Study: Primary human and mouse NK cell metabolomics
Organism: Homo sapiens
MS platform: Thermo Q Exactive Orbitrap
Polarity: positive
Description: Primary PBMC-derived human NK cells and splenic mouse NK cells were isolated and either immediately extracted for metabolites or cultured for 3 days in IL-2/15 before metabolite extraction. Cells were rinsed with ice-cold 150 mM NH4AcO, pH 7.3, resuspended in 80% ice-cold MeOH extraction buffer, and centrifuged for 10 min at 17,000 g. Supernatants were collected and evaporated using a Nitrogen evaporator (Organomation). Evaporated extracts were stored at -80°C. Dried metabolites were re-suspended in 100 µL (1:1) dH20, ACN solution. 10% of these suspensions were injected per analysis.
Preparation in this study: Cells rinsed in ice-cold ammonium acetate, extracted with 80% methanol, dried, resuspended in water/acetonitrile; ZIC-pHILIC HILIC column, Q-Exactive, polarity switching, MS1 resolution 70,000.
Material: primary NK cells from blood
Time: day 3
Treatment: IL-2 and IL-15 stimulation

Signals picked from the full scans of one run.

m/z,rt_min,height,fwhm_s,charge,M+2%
306.118,6.53,3.8e4,25,-,-
287.059,6.53,3.6e4,12,-,-
228.065,6.53,3.5e4,16,-,-
388.136,6.53,2.3e4,19,-,-
228.123,6.53,2.2e4,22,-,-
304.086,6.53,2.0e4,12,-,-
226.107,6.53,2.0e4,25,-,-
283.165,6.53,1.9e4,126,-,-
384.019,6.53,1.7e4,13,-,-
191.128,6.53,1.4e4,133,-,-
189.087,6.53,1.3e4,45,-,-
161.096,6.53,1.2e4,136,-,-
283.063,6.59,1.1e5,13,-,-
218.042,6.59,9.3e4,25,-,-
275.134,6.59,5.8e4,19,-,-
259.092,6.59,5.7e4,13,-,-
186.076,6.59,5.5e4,16,-,-
87.045,6.59,5.2e4,16,-,-
173.092,6.59,4.9e4,16,-,-
112.076,6.59,4.6e4,25,-,-
202.061,6.59,3.7e4,22,-,-
83.050,6.59,3.6e4,16,-,-
249.022,6.59,3.5e4,13,-,-
188.072,6.59,3.0e4,13,-,-
222.097,6.59,2.6e4,16,-,-
174.040,6.59,2.5e4,16,-,-
367.151,6.59,2.5e4,19,-,-
117.066,6.59,2.3e4,25,-,-
192.050,6.59,2.2e4,16,-,-
308.090,6.59,2.1e4,44,-,-
117.055,6.59,2.1e4,13,-,-
137.096,6.59,1.7e4,64,-,-
359.315,6.59,1.7e4,16,-,-
123.080,6.59,1.6e4,45,-,-
198.862,6.59,1.4e4,16,-,-
148.060,6.59,1.2e4,16,-,-
446.053,6.64,1.0e5,13,-,-
444.056,6.64,9.7e4,13,-,-
98.060,6.64,9.6e4,25,-,-
91.039,6.64,8.0e4,19,-,-
81.034,6.64,7.7e4,19,-,-
96.045,6.64,7.3e4,25,-,-
204.086,6.64,7.2e4,22,-,-
114.055,6.64,5.8e4,41,-,-
241.103,6.64,5.2e4,16,-,-
80.948,6.64,5.1e4,19,-,-
158.154,6.64,4.9e4,22,-,-
108.045,6.64,4.8e4,28,-,-
205.086,6.64,4.4e4,25,-,-
260.027,6.64,3.7e4,13,-,-
103.039,6.64,3.1e4,19,-,-
142.035,6.64,3.0e4,28,-,-
202.056,6.64,3.0e4,28,-,-
168.065,6.64,2.5e4,19,-,-
202.081,6.64,2.5e4,22,-,-
212.127,6.64,1.9e4,28,-,-
138.055,6.64,1.9e4,47,-,-
82.945,6.64,1.8e4,19,-,-
181.083,6.64,1.7e4,16,-,-
331.284,6.64,1.5e4,13,-,-
311.968,6.64,1.4e4,13,-,-
173.081,6.64,1.4e4,45,-,-
178.071,6.64,1.2e4,16,-,-
139.075,6.64,1.2e4,45,-,-
153.091,6.64,1.2e4,45,-,-
73.029,6.64,1.2e4,13,-,-
422.183,6.64,1.1e4,25,-,-
117.091,6.64,9.5e3,51,-,-
342.043,6.69,1.0e5,13,-,-
215.094,6.69,8.7e4,50,-,-
285.046,6.69,8.3e4,13,-,-
192.087,6.69,4.7e4,16,-,-
241.129,6.69,2.8e4,13,-,-
232.043,6.69,2.5e4,32,-,-
100.040,6.69,2.3e4,28,-,-
240.142,6.69,2.1e4,48,-,-
127.050,6.69,1.8e4,13,-,-
176.092,6.69,1.7e4,38,-,-
171.076,6.69,1.2e4,19,-,-
124.076,6.69,1.0e4,38,-,-
191.102,6.74,1.1e5,42,-,-
382.131,6.74,9.5e4,19,-,-
204.072,6.74,8.8e4,28,-,-
342.139,6.74,6.2e4,25,-,-
543.493,6.74,5.1e4,38,3,-
212.111,6.74,3.6e4,48,-,-
215.102,6.74,2.9e4,28,-,-
212.117,6.74,2.1e4,19,-,-
124.039,6.74,1.8e4,22,-,-
400.143,6.74,1.7e4,13,-,-
113.109,6.74,1.4e4,74,-,-
396.167,6.74,1.4e4,25,-,-
198.112,6.74,1.0e4,51,-,-
212.164,6.74,1.0e4,100,-,-
488.177,6.80,9.5e4,10,-,-
263.073,6.80,8.8e4,16,-,-
75.064,6.80,6.9e4,13,-,-
308.114,6.80,4.8e4,13,-,-
810.131,6.80,4.6e4,13,-,-
142.048,6.80,3.6e4,13,-,-
203.065,6.80,3.6e4,22,-,-
406.091,6.80,3.5e4,13,-,-
304.100,6.80,3.4e4,13,-,-
125.071,6.80,3.0e4,22,-,-
367.139,6.80,2.9e4,16,-,-
350.124,6.80,2.6e4,19,-,-
247.128,6.80,2.0e4,12,-,-
322.097,6.80,1.7e4,16,-,-
234.185,6.80,1.5e4,294,-,-
219.711,6.80,1.5e4,90,-,-
247.139,6.85,7.1e4,19,-,-
121.063,6.85,5.9e4,13,-,-
758.216,6.85,5.2e4,18,-,-
158.030,6.85,4.9e4,16,-,-
174.087,6.85,4.7e4,19,-,-
206.102,6.85,4.7e4,16,-,-
579.150,6.85,4.4e4,22,-,-
300.118,6.85,3.0e4,16,-,-
469.077,6.85,2.8e4,18,-,-
323.144,6.85,2.5e4,16,-,-
170.081,6.85,2.3e4,25,-,-
168.096,6.85,1.9e4,44,-,-
97.992,6.85,1.7e4,16,-,-
156.068,6.90,1.1e5,19,-,-
407.075,6.90,9.6e4,25,1,-
602.188,6.90,8.9e4,22,1,-
759.212,6.90,8.8e4,22,1,-
156.066,6.90,5.5e4,22,-,-
547.200,6.90,5.3e4,22,-,-
264.053,6.90,3.9e4,25,-,-
385.149,6.90,3.5e4,25,-,-
144.982,6.90,3.0e4,28,-,-
465.207,6.90,2.6e4,16,-,-
405.199,6.90,2.2e4,19,-,-
144.993,6.90,2.2e4,25,-,-
93.045,6.95,7.7e4,12,-,-
138.066,6.95,6.1e4,16,-,-
367.163,6.95,5.5e4,13,-,-
399.630,6.95,5.2e4,31,-,-
124.024,6.95,3.7e4,25,-,-
165.051,6.95,1.8e4,15,-,-
110.068,7.01,1.1e5,16,-,-
367.065,7.01,9.2e4,12,-,-
143.019,7.01,7.6e4,22,-,-
82.052,7.01,7.5e4,12,-,-
445.162,7.01,6.7e4,18,-,-
362.082,7.01,6.1e4,18,-,-
219.134,7.01,6.0e4,16,-,-
468.140,7.01,5.2e4,12,-,-
98.983,7.01,4.3e4,13,-,-
139.050,7.01,4.3e4,19,-,-
389.047,7.01,2.8e4,12,-,-
82.051,7.01,2.5e4,13,-,-
115.095,7.01,2.3e4,70,-,-
336.086,7.01,2.2e4,16,-,-
306.029,7.01,2.1e4,28,-,-
307.025,7.06,9.9e4,19,-,-
281.029,7.06,9.5e4,25,-,-
284.105,7.06,8.3e4,22,-,-
301.043,7.06,8.2e4,9,-,-
200.044,7.06,7.3e4,12,-,-
221.018,7.06,5.9e4,13,-,-
296.065,7.06,5.9e4,18,-,-
71.073,7.06,3.0e4,12,-,-
103.123,7.06,2.6e4,22,-,-
472.264,7.06,2.5e4,22,-,-
252.144,7.06,2.5e4,47,-,-
269.094,7.11,8.1e4,13,-,-
91.052,7.11,8.0e4,12,-,-
427.388,7.11,6.6e4,12,-,-
219.026,7.11,6.1e4,28,-,-
221.063,7.11,5.9e4,25,-,-
98.984,7.11,5.4e4,12,-,-
497.177,7.11,3.9e4,12,-,-
170.096,7.11,3.7e4,253,-,-
114.066,7.11,3.6e4,31,-,-
333.085,7.11,3.6e4,16,-,-
131.081,7.11,3.0e4,12,-,-
71.072,7.11,2.4e4,15,-,-
256.103,7.16,1.1e5,15,-,-
208.060,7.16,6.4e4,15,-,-
233.113,7.16,3.3e4,16,-,-
86.097,7.21,3.8e4,54,-,-
531.501,7.26,1.0e5,50,-,-
130.039,7.26,9.9e4,22,-,-
172.096,7.26,5.4e4,44,-,-
217.129,7.26,3.3e4,12,-,-
532.170,7.31,7.3e4,25,-,-
85.052,7.31,5.6e4,22,-,-
110.027,7.31,5.1e4,16,-,-
110.069,7.31,3.9e4,18,-,-
79.022,7.37,8.0e4,494,-,-
84.048,7.37,6.4e4,16,-,-
110.060,7.37,5.1e4,144,-,-
315.127,7.42,8.1e4,16,-,-
152.093,7.42,8.0e4,16,-,-
135.066,7.42,5.6e4,16,-,-
210.072,7.42,5.3e4,16,-,-
140.070,7.42,4.5e4,19,-,-
80.050,7.42,4.5e4,22,-,-
532.504,7.42,3.3e4,22,-,-
84.042,7.47,1.0e5,13,-,-
331.092,7.47,6.5e4,13,-,-
337.096,7.47,6.1e4,13,-,-
130.062,7.47,5.8e4,25,-,-
423.181,7.47,4.5e4,16,-,-
75.031,7.47,2.7e4,22,-,-
111.044,7.47,2.7e4,29,-,-
155.043,7.58,9.3e4,10,-,-
426.046,7.58,6.2e4,13,-,-
270.064,7.58,6.2e4,35,-,-
332.561,7.64,8.8e4,20,-,-
392.033,7.64,6.8e4,20,-,-
686.096,7.64,6.2e4,16,-,-
542.067,7.64,3.1e4,13,-,-
124.087,7.64,2.2e4,32,-,-
273.108,7.64,1.7e4,29,-,-
187.126,7.64,9.5e3,13,-,-
178.058,7.69,5.4e4,16,-,-
203.052,7.69,2.8e4,13,-,-
87.045,7.69,2.0e4,29,-,-
173.132,7.69,1.4e4,19,-,-
208.169,7.69,1.0e4,19,-,-
96.045,7.74,6.0e4,22,-,-
162.082,7.74,5.9e4,16,-,-
576.191,7.74,5.4e4,29,-,-
288.074,7.74,5.2e4,29,-,-
193.094,7.74,4.4e4,45,-,-
206.066,7.74,3.8e4,16,-,-
310.056,7.74,2.9e4,29,-,-
543.494,7.74,1.8e4,13,3,-
214.179,7.74,1.8e4,19,-,-
252.048,7.74,1.4e4,19,-,-
76.040,7.80,1.0e5,16,-,-
203.113,7.80,1.0e5,16,-,-
210.087,7.80,8.0e4,16,-,-
98.060,7.80,6.1e4,19,-,-
438.200,7.80,4.3e4,10,-,-
246.058,7.80,4.1e4,16,-,-
163.073,7.80,3.8e4,19,-,-
114.055,7.80,3.5e4,32,-,-
967.714,7.80,3.3e4,19,-,-
265.069,7.80,3.2e4,13,-,-
99.044,7.80,2.1e4,19,-,-
109.029,7.80,1.9e4,19,-,-
198.052,7.85,6.6e4,19,-,-
883.548,7.85,5.4e4,29,-,-
883.347,7.85,4.8e4,25,-,-
981.274,7.85,4.2e4,41,3,-
967.159,7.85,3.8e4,28,3,-
288.118,7.85,3.8e4,13,-,-
347.155,7.85,3.1e4,13,-,-
352.054,7.85,3.0e4,16,-,-
803.408,7.85,3.0e4,38,-,-
179.048,7.85,2.8e4,19,-,-
100.040,7.85,2.6e4,94,-,-
346.046,7.85,2.2e4,13,-,-
318.129,7.85,2.1e4,29,-,-
190.071,7.85,1.9e4,13,-,-
332.038,7.85,1.3e4,22,-,-
324.128,7.90,8.5e4,16,-,-
118.061,7.90,6.7e4,16,-,-
967.381,7.90,6.6e4,19,-,-
195.002,7.90,5.2e4,16,-,-
252.107,7.90,4.0e4,25,-,-
982.053,7.90,3.7e4,29,-,-
803.500,7.90,3.6e4,25,-,-
967.602,7.90,3.5e4,28,-,-
381.078,7.90,3.1e4,35,-,-
246.155,7.90,2.8e4,12,-,-
175.107,7.90,2.6e4,12,-,-
383.040,7.90,2.5e4,16,-,-
284.059,7.90,1.5e4,16,-,-
531.835,7.95,1.1e5,60,-,-
339.064,7.95,9.2e4,16,-,-
220.081,7.95,9.2e4,16,-,-
361.058,7.95,8.3e4,16,-,-
981.387,7.95,7.1e4,25,-,-
981.499,7.95,6.7e4,16,-,-
333.060,7.95,6.4e4,16,-,-
883.447,7.95,6.2e4,48,-,-
131.047,7.95,5.8e4,16,-,-
981.721,7.95,5.4e4,38,-,-
981.831,7.95,4.9e4,32,-,-
883.648,7.95,4.7e4,38,-,-
883.749,7.95,4.0e4,22,-,-
113.071,7.95,4.0e4,16,-,-
186.016,7.95,3.8e4,16,-,-
226.037,7.95,3.8e4,12,-,-
84.042,7.95,3.3e4,12,-,-
214.006,7.95,3.0e4,16,-,-
317.095,7.95,2.5e4,12,-,-
351.032,7.95,2.4e4,12,-,-
736.457,7.95,2.2e4,25,-,-
736.541,7.95,2.1e4,22,-,-
399.881,7.95,1.7e4,64,-,-
109.076,7.95,1.4e4,223,-,-
141.113,7.95,1.3e4,25,-,-
144.993,7.95,1.2e4,35,-,-
130.046,8.01,1.1e5,13,-,-
130.045,8.01,9.6e4,12,-,-
198.084,8.01,8.4e4,12,-,-
306.129,8.01,7.7e4,16,-,-
259.139,8.01,6.4e4,16,-,-
148.050,8.01,5.5e4,12,-,-
260.073,8.01,4.1e4,25,-,-
211.056,8.01,3.2e4,16,-,-
883.147,8.01,2.2e4,16,-,-
995.159,8.01,2.1e4,22,-,-
306.075,8.01,2.0e4,32,-,-
88.112,8.06,6.9e4,16,-,-
184.093,8.06,5.5e4,22,-,-
944.552,8.06,4.4e4,22,-,-
870.843,8.06,3.6e4,29,-,-
858.957,8.06,3.2e4,25,-,-
184.053,8.06,2.8e4,29,-,-
883.848,8.06,2.3e4,35,-,-
98.984,8.11,8.9e4,16,-,-
284.032,8.11,8.9e4,22,-,-
86.097,8.11,8.7e4,16,-,-
184.055,8.11,8.3e4,16,-,-
184.099,8.11,7.6e4,13,-,-
250.093,8.11,7.6e4,19,-,-
184.046,8.11,7.5e4,19,-,-
548.170,8.11,6.0e4,16,-,-
176.092,8.11,5.4e4,38,-,-
298.096,8.11,4.1e4,16,-,-
166.063,8.11,4.1e4,19,-,-
858.773,8.11,3.4e4,29,-,-
367.163,8.11,1.9e4,32,-,-
191.143,8.11,1.5e4,45,-,-
148.133,8.16,9.2e4,13,-,-
944.852,8.16,6.0e4,22,-,-
263.048,8.16,5.7e4,19,-,-
339.079,8.16,5.5e4,13,-,-
859.050,8.16,5.2e4,16,-,-
944.452,8.16,4.8e4,16,-,-
187.000,8.16,4.4e4,13,-,-
228.036,8.16,4.1e4,16,-,-
340.027,8.16,3.0e4,19,-,-
944.349,8.16,2.9e4,35,-,-
80.973,8.16,2.7e4,16,-,-
205.086,8.16,2.5e4,94,-,-
193.158,8.16,2.5e4,85,-,-
321.314,8.16,2.2e4,202,-,-
425.044,8.16,1.8e4,16,-,-
173.081,8.16,1.7e4,49,-,-
156.027,8.22,7.9e4,13,-,-
944.651,8.22,4.5e4,29,-,-
184.102,8.22,4.2e4,19,-,-
859.140,8.22,2.3e4,25,-,-
241.129,8.22,2.1e4,13,-,-
858.866,8.22,1.9e4,19,-,-
115.076,8.22,1.2e4,45,-,-
170.129,8.27,5.3e4,19,-,-
944.752,8.27,5.1e4,22,-,-
360.149,8.27,4.2e4,35,-,-
944.949,8.27,2.6e4,35,-,-
445.163,8.27,2.6e4,19,-,-
341.155,8.32,7.8e4,25,-,-
973.862,8.32,6.1e4,22,-,-
355.010,8.32,5.8e4,13,-,-
577.211,8.32,4.7e4,22,-,-
625.163,8.32,2.5e4,16,-,-
544.162,8.32,1.6e4,29,-,-
176.055,8.38,1.1e5,16,-,-
173.021,8.38,9.1e4,16,-,-
245.113,8.38,7.7e4,16,-,-
274.091,8.38,5.3e4,25,-,-
973.762,8.38,5.0e4,19,-,-
973.963,8.38,3.7e4,29,-,-
331.988,8.38,3.6e4,26,-,-
325.112,8.38,3.2e4,54,-,-
946.350,8.38,2.9e4,16,-,-
229.199,8.38,2.0e4,59,-,-
885.330,8.38,1.4e4,22,-,-
85.028,8.43,1.1e5,16,-,-
553.226,8.43,6.9e4,16,-,-
85.534,8.43,5.9e4,16,-,-
489.113,8.43,5.8e4,13,-,-
306.118,8.43,5.7e4,16,-,-
446.112,8.43,5.4e4,19,-,-
85.029,8.43,5.0e4,13,-,-
763.209,8.43,4.8e4,19,-,-
163.060,8.43,4.2e4,19,-,-
364.090,8.43,4.2e4,16,-,-
946.450,8.43,4.1e4,26,-,-
193.133,8.43,3.9e4,71,-,-
885.508,8.43,3.4e4,25,-,-
313.175,8.43,3.2e4,171,-,-
143.030,8.43,2.7e4,16,-,-
319.905,8.43,2.6e4,63,-,-
885.239,8.43,2.4e4,26,-,-
512.245,8.43,2.2e4,13,-,-
234.185,8.43,2.2e4,63,-,-
119.090,8.43,2.0e4,55,-,-
283.165,8.43,1.9e4,49,-,-
442.097,8.43,1.8e4,16,-,-
156.066,8.43,1.8e4,22,-,-
179.103,8.43,1.8e4,29,-,-
